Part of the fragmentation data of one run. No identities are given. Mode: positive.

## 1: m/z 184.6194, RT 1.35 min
83.0617  27%, 93.0451  22%, 110.0730  100%, 111.0714  5%, 118.9444  5%, 128.9378  5%, 130.9671  4%

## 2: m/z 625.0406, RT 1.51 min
477.9904  4%, 540.0074  11%, 558.0177  4%, 622.0305  100%, 623.0333  18%

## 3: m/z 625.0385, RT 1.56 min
477.9902  4%, 540.0072  11%, 622.0302  100%, 623.0334  18%

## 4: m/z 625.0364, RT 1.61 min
477.9910  4%, 540.0073  12%, 558.0177  4%, 622.0302  100%, 623.0334  18%

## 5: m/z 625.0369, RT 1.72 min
477.9915  5%, 540.0070  11%, 558.0175  4%, 622.0302  100%, 623.0332  18%

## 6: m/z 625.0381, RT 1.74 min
477.9901  5%, 540.0067  12%, 558.0171  4%, 622.0302  100%, 623.0327  18%

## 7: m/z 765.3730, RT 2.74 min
110.0716  25%, 157.0970  7%, 175.1201  8%, 209.1029  9%, 337.1624  7%, 337.1988  20%, 365.1899  11%, 408.2342  8%, 436.2323  11%, 488.2842  9%, 651.8066  12%, 652.3135  10%, 756.8569  7%, 765.3737  100%

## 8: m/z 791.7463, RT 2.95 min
84.0830  10%, 102.0563  10%, 129.1020  100%, 130.1051  12%, 147.0745  8%, 183.1512  13%, 213.0875  12%, 226.1182  21%, 240.1344  14%, 244.1274  11%, 257.1225  9%, 711.9250  10%, 722.8699  12%, 729.9354  8%

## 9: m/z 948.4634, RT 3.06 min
129.1021  7%, 133.0607  7%, 227.0654  27%, 245.0779  22%, 288.1205  12%, 298.1021  7%, 301.1500  19%, 316.1150  100%, 317.1187  12%, 318.1216  7%, 387.1534  74%, 388.1543  10%, 486.2164  12%, 948.4608  20%

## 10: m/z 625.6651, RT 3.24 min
393.9714  5%, 475.9940  5%, 477.9908  7%, 540.0063  17%, 541.0096  6%, 558.0180  6%, 622.0304  100%, 623.0328  72%, 624.0349  14%

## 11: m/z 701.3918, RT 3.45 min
129.1014  2%, 258.1129  1%, 644.0081  3%, 701.3932  100%

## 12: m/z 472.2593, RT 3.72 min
89.0610  3%, 133.0863  6%, 177.1123  2%, 207.0530  2%, 233.0675  2%, 469.2489  19%, 469.7506  9%, 470.2510  3%, 472.2578  100%

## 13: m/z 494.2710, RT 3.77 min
89.0597  2%, 133.0857  6%, 196.0882  2%, 277.0987  2%, 491.2641  12%, 491.7654  7%, 492.2679  3%, 494.2715  100%

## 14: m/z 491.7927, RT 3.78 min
89.0608  100%, 133.0939  65%, 177.1098  63%

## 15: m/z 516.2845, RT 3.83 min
89.0597  4%, 133.0863  4%, 144.0730  3%, 513.2749  11%, 513.7723  6%, 514.2796  6%, 516.2834  100%

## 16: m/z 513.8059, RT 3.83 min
133.0852  100%, 144.0796  77%, 166.0916  59%, 177.1139  65%

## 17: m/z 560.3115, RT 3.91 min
89.0607  4%, 115.0754  3%, 129.1050  4%, 133.0857  7%, 144.0771  3%, 177.1115  8%, 557.3052  10%, 557.7993  9%, 560.3120  100%

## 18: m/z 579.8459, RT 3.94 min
89.0621  74%, 120.0813  30%, 133.0872  100%, 144.0758  40%, 166.0919  33%, 177.1143  82%

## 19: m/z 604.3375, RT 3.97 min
89.0615  2%, 133.0860  3%, 144.0773  3%, 166.0928  2%, 177.1122  2%, 178.1196  1%, 221.1384  1%, 265.1697  1%, 299.1366  1%, 601.3278  7%, 601.8267  3%, 602.3320  2%, 602.8253  1%, 604.3366  100%

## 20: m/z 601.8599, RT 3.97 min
89.0611  48%, 110.0721  15%, 122.0639  20%, 133.0853  100%, 134.0905  14%, 144.0780  32%, 166.0916  25%, 177.1145  61%

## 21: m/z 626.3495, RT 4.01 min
478.9929  4%, 540.0112  4%, 541.0103  12%, 622.0288  5%, 623.0336  100%, 624.0361  27%, 626.3507  30%

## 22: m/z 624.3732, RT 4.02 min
477.9910  4%, 540.0072  11%, 622.0307  100%

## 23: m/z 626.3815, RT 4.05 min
541.0117  11%, 559.0206  4%, 623.0331  100%, 624.0354  23%

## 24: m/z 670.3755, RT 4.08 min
87.0450  4%, 89.0612  5%, 102.0674  5%, 124.0821  6%, 129.1057  4%, 133.0872  24%, 166.0849  3%, 175.1005  3%, 177.1112  11%, 199.1252  5%, 221.1396  3%, 602.0207  4%, 622.0343  4%, 670.3777  100%

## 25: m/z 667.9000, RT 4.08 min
87.0475  16%, 89.0586  33%, 120.0818  21%, 124.0812  36%, 129.1040  22%, 133.0865  100%, 144.0800  16%, 166.0891  12%, 177.1133  45%, 221.1381  13%, 622.0264  28%

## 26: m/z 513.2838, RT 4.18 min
89.0612  58%, 102.0677  41%, 124.0821  14%, 133.0865  68%, 144.0777  57%, 146.0962  10%, 147.0352  11%, 177.1138  59%, 221.1384  14%, 437.2388  14%, 507.2802  11%, 511.2753  81%, 511.6119  75%, 513.2836  100%

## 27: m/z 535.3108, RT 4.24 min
73.0312  13%, 80.0563  20%, 87.0450  18%, 89.0609  92%, 102.0687  35%, 124.0816  35%, 133.0863  100%, 144.0781  16%, 146.0956  18%, 155.1008  18%, 175.0974  8%, 177.1129  40%, 178.1164  9%, 221.1354  9%

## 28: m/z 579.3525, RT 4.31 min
73.0298  10%, 80.0556  19%, 87.0451  18%, 89.0605  81%, 102.0682  41%, 111.0731  7%, 124.0810  37%, 131.0696  10%, 133.0858  100%, 134.0894  8%, 146.0959  15%, 155.1000  28%, 177.1127  49%, 221.1379  12%

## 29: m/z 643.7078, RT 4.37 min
89.0608  45%, 102.0688  16%, 124.0811  27%, 133.0866  100%, 144.0780  56%, 166.0905  41%, 168.1077  13%, 177.1131  70%, 188.1033  27%, 210.1164  22%, 221.1371  15%, 232.1281  15%, 305.1603  10%, 602.0243  26%

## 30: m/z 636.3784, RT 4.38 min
80.0556  20%, 87.0449  10%, 89.0611  50%, 102.0683  41%, 117.0923  8%, 124.0820  41%, 133.0871  100%, 144.0786  22%, 146.0941  19%, 155.1002  17%, 166.0911  20%, 177.1133  58%, 188.1044  9%, 221.1370  13%

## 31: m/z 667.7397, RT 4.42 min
58.0440  9%, 73.0309  10%, 80.0560  22%, 87.0451  9%, 89.0613  75%, 102.0693  46%, 117.0900  9%, 124.0817  48%, 133.0869  100%, 144.0789  18%, 146.0935  14%, 166.0925  10%, 177.1130  50%, 221.1395  13%

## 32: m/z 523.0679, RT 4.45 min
58.0446  20%, 73.0299  24%, 80.0552  26%, 87.0454  16%, 89.0610  68%, 102.0679  42%, 124.0819  43%, 133.0872  100%, 144.0784  14%, 146.0951  19%, 168.1091  9%, 174.0729  11%, 177.1139  40%, 196.0868  10%

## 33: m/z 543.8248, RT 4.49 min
73.0297  17%, 80.0559  17%, 87.0437  13%, 89.0608  54%, 102.0682  43%, 111.0739  10%, 124.0811  41%, 133.0858  100%, 144.0780  9%, 146.0944  25%, 152.0587  7%, 155.1026  9%, 177.1111  29%, 221.1399  7%

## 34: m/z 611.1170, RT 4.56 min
73.0300  13%, 80.0565  14%, 87.0452  10%, 89.0612  49%, 102.0685  39%, 124.0812  41%, 133.0868  100%, 134.0901  9%, 144.0779  19%, 146.0952  24%, 155.1006  13%, 168.1075  8%, 177.1134  43%, 221.1415  12%

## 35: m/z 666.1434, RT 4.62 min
73.0299  8%, 80.0556  14%, 87.0453  10%, 89.0609  49%, 102.0687  33%, 124.0812  40%, 133.0863  100%, 144.0764  14%, 146.0947  28%, 155.0996  13%, 166.0923  13%, 177.1129  45%, 188.1036  11%, 221.1387  11%

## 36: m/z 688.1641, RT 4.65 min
80.0557  9%, 87.0458  9%, 89.0607  46%, 102.0686  32%, 124.0815  37%, 133.0865  100%, 144.0778  17%, 146.0947  23%, 155.0999  12%, 166.0911  10%, 168.1082  6%, 177.1129  40%, 188.1052  7%, 221.1384  11%

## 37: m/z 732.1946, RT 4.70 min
73.0298  8%, 80.0558  15%, 87.0455  13%, 89.0608  50%, 102.0684  37%, 124.0816  41%, 133.0864  100%, 144.0780  17%, 146.0951  24%, 155.0993  15%, 166.0913  10%, 168.1079  9%, 177.1132  46%, 221.1391  11%

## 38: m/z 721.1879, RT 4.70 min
80.0558  17%, 87.0450  9%, 89.0608  55%, 102.0690  44%, 124.0814  45%, 131.0714  7%, 133.0864  100%, 144.0787  11%, 146.0939  25%, 155.1001  16%, 166.0914  7%, 168.1089  10%, 177.1126  48%, 221.1393  16%

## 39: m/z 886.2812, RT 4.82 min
87.0455  10%, 89.0609  38%, 102.0686  24%, 117.0924  9%, 124.0813  35%, 133.0866  100%, 144.0784  16%, 146.0941  24%, 155.0998  14%, 166.0913  13%, 168.1072  9%, 177.1131  49%, 188.1040  9%, 221.1391  13%

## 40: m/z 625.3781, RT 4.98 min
477.9903  5%, 540.0073  12%, 558.0167  5%, 622.0299  100%, 623.0327  24%

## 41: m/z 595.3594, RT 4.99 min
73.0297  18%, 80.0550  20%, 87.0458  17%, 89.0609  61%, 102.0681  40%, 124.0818  41%, 133.0856  100%, 144.0774  22%, 146.0935  20%, 166.0902  10%, 174.0727  8%, 177.1140  33%, 188.1019  10%, 243.1259  8%

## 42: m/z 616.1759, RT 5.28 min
124.0808  7%, 133.0882  10%, 144.0768  5%, 177.1137  6%, 287.9458  5%, 455.9810  7%, 475.9880  6%, 477.9894  9%, 540.0070  22%, 557.1631  30%, 558.0204  13%, 558.1677  12%, 614.1786  8%, 616.1763  100%

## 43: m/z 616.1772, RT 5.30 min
89.0620  4%, 133.0868  3%, 331.9518  3%, 393.9721  4%, 413.9823  5%, 415.9750  6%, 455.9884  6%, 477.9885  8%, 540.0045  15%, 557.1613  34%, 558.0179  7%, 558.1694  13%, 614.1776  5%, 616.1771  100%

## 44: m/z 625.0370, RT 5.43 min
477.9910  4%, 540.0072  12%, 558.0187  4%, 622.0300  100%, 623.0331  19%

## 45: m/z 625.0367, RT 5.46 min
477.9897  4%, 540.0071  12%, 558.0172  4%, 622.0299  100%, 623.0332  18%

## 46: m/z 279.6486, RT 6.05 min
86.0977  20%, 104.1071  51%, 112.9919  51%, 118.9226  16%, 124.9996  32%, 131.0035  13%, 136.9328  38%, 154.9436  31%, 162.9470  30%, 166.0620  10%, 180.9580  32%, 184.0738  100%, 192.9574  17%, 198.9690  29%

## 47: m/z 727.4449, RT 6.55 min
89.0616  6%, 124.0834  3%, 133.0863  10%, 144.0756  5%, 146.0955  2%, 147.0831  3%, 166.0918  4%, 177.1115  4%, 221.1389  4%, 247.2049  6%, 291.2317  3%, 407.2031  2%, 495.2520  3%, 727.4364  100%

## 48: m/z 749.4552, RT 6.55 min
89.0608  13%, 121.0645  4%, 133.0856  9%, 146.0951  4%, 177.1106  7%, 247.2054  4%, 291.2368  4%, 451.2366  4%, 683.4083  5%, 683.9012  5%, 746.4375  7%, 746.9462  7%, 749.4485  100%

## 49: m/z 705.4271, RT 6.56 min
89.0595  5%, 133.0873  9%, 144.0788  4%, 177.1111  4%, 188.1080  3%, 221.1418  3%, 232.1273  3%, 247.2050  8%, 291.2313  3%, 451.2266  3%, 495.2571  3%, 639.3699  5%, 702.4082  3%, 705.4238  100%

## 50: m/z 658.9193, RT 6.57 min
89.0608  45%, 121.0660  33%, 133.0852  100%, 144.0772  45%, 166.0914  45%, 177.1126  75%, 247.2083  54%, 291.2379  44%, 407.2040  30%, 451.2517  25%

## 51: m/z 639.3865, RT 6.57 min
89.0611  5%, 121.0679  3%, 133.0861  8%, 144.0764  3%, 177.1171  4%, 232.1290  3%, 247.2056  5%, 291.2310  4%, 495.2529  2%, 636.3843  7%, 636.8699  7%, 637.3768  2%, 639.3829  100%

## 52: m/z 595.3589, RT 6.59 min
89.0607  4%, 133.0868  12%, 166.0900  5%, 177.1114  4%, 592.3441  6%, 592.8428  5%, 595.3578  100%

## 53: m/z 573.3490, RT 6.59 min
121.0675  6%, 247.2087  6%, 570.3282  13%, 570.8389  16%, 573.3441  100%

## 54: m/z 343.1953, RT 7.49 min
110.9761  2%, 151.0069  3%, 153.0027  2%, 165.0240  3%, 193.0488  3%, 201.0434  2%, 205.0506  2%, 211.0638  4%, 223.0653  2%, 241.0769  2%, 245.0538  2%, 245.0867  3%, 341.2711  3%, 343.1956  100%

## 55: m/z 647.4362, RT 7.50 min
343.1956  100%, 344.1990  18%, 345.2012  4%, 361.2077  25%

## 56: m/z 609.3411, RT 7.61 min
609.3412  100%

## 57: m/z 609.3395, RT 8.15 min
609.3407  100%, 609.3976  6%

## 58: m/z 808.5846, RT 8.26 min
146.9803  15%, 184.0740  100%, 207.9966  6%, 625.5179  9%, 627.5348  4%, 749.5087  8%, 808.5806  11%

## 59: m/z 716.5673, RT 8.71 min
184.0743  74%, 252.2699  16%, 264.2700  100%, 265.2755  17%, 282.2820  12%, 506.4921  9%, 507.5036  6%, 518.4932  29%, 519.4935  10%, 520.5048  6%, 536.4980  17%, 537.5048  8%, 698.5626  6%, 699.5535  7%

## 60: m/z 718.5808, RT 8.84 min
184.0739  100%, 252.2672  5%, 264.2676  14%, 266.2905  7%, 272.2605  6%, 284.2943  5%, 536.5044  5%, 538.5210  38%, 539.5228  20%, 556.5270  13%, 557.5344  8%, 577.5181  5%

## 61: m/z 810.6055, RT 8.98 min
146.9832  18%, 184.0744  100%, 185.0780  5%, 207.9986  14%, 605.5544  5%, 625.5136  8%, 627.5309  7%, 749.5142  5%, 751.5231  6%, 808.5829  11%, 810.6030  14%

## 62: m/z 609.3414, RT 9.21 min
607.3226  2%, 609.3395  100%

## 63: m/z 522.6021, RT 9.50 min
252.2675  12%, 264.2695  100%, 265.2729  22%, 282.2804  19%, 522.5980  54%

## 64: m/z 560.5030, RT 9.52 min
557.3113  3%, 560.5027  100%

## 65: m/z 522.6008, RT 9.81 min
264.2720  14%, 282.2829  4%, 522.5975  100%

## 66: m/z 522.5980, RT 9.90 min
264.2656  7%, 522.6000  100%

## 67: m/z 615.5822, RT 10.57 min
613.3423  8%, 615.5813  100%

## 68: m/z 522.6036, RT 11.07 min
158.9677  8%, 216.9193  7%, 522.5985  100%

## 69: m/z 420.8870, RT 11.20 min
80.9493  100%, 82.9463  46%, 90.9772  55%, 146.9798  46%, 158.9662  85%, 321.1430  51%, 419.1896  55%

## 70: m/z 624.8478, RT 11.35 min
477.9875  4%, 540.0083  13%, 622.0302  100%, 623.0328  18%

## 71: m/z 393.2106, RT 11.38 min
90.9766  6%, 158.9618  9%, 391.2043  21%, 393.2105  100%

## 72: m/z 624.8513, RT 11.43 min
540.0076  12%, 558.0192  4%, 622.0297  100%, 623.0316  16%

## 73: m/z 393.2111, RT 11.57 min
90.9788  6%, 158.9644  8%, 391.2080  22%, 393.2116  100%

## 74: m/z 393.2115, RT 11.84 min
158.9622  9%, 213.0116  5%, 391.2078  35%, 393.2104  100%

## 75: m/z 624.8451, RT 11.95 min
216.9221  4%, 540.0054  11%, 558.0193  4%, 622.0312  100%, 623.0321  14%

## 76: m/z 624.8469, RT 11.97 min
477.9882  6%, 540.0080  10%, 622.0306  100%, 623.0341  16%

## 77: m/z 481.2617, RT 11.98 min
80.9493  6%, 90.9781  9%, 158.9636  7%, 216.9252  8%, 450.7430  6%, 461.4307  9%, 478.7364  8%, 479.2516  15%, 481.2637  100%

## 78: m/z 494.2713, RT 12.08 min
90.9773  4%, 158.9650  9%, 184.8894  11%, 494.2723  100%

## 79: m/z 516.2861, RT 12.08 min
144.0752  3%, 158.9665  3%, 177.1114  3%, 450.2446  5%, 516.2854  100%

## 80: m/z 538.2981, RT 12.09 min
89.0632  2%, 90.9770  2%, 140.9037  3%, 177.1140  2%, 282.2820  5%, 283.2876  2%, 472.2592  5%, 536.2842  3%, 536.6158  4%, 538.2984  100%

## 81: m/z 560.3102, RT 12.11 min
133.0893  2%, 158.9630  3%, 166.0891  1%, 494.2738  2%, 494.7656  2%, 537.2886  4%, 537.6251  4%, 537.9615  2%, 538.2935  1%, 556.9587  1%, 557.3060  2%, 557.6441  1%, 557.9770  2%, 560.3112  100%

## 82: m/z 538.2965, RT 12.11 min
133.0851  3%, 144.0766  2%, 166.0908  2%, 177.1121  3%, 184.8908  2%, 264.2682  2%, 282.2754  6%, 381.8049  2%, 426.8008  2%, 472.7634  2%, 536.2843  2%, 536.6270  4%, 536.7925  2%, 538.2969  100%

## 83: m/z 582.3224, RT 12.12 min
89.0595  1%, 133.0853  2%, 144.0786  1%, 158.9628  1%, 166.0921  2%, 177.1133  1%, 516.2839  3%, 537.2955  3%, 537.6174  2%, 552.3060  1%, 579.6641  2%, 580.3243  4%, 580.6519  4%, 582.3230  100%

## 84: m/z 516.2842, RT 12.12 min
89.0596  4%, 184.8896  6%, 450.2419  7%, 450.7495  4%, 513.2826  39%, 513.6171  42%, 513.9498  14%, 514.2823  9%, 516.2831  100%

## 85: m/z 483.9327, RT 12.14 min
89.0607  7%, 133.0864  15%, 144.0826  5%, 158.9629  9%, 166.0898  5%, 177.1127  11%, 481.2646  46%, 482.2697  13%, 483.9317  100%

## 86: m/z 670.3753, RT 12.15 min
133.0862  15%, 144.0779  16%, 177.1124  19%, 601.3346  26%, 601.6732  18%, 625.3448  22%, 625.6791  24%, 640.3511  15%, 645.3625  55%, 645.6959  51%, 646.0325  23%, 651.1124  24%, 668.8613  21%, 670.3734  100%

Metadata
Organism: Homo sapiens
Acquired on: impact
This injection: material: intestinal biopsy; clinical group: inflammatory bowel disease
Keywords: IBD, Biopsy, GNPS, metabolomics
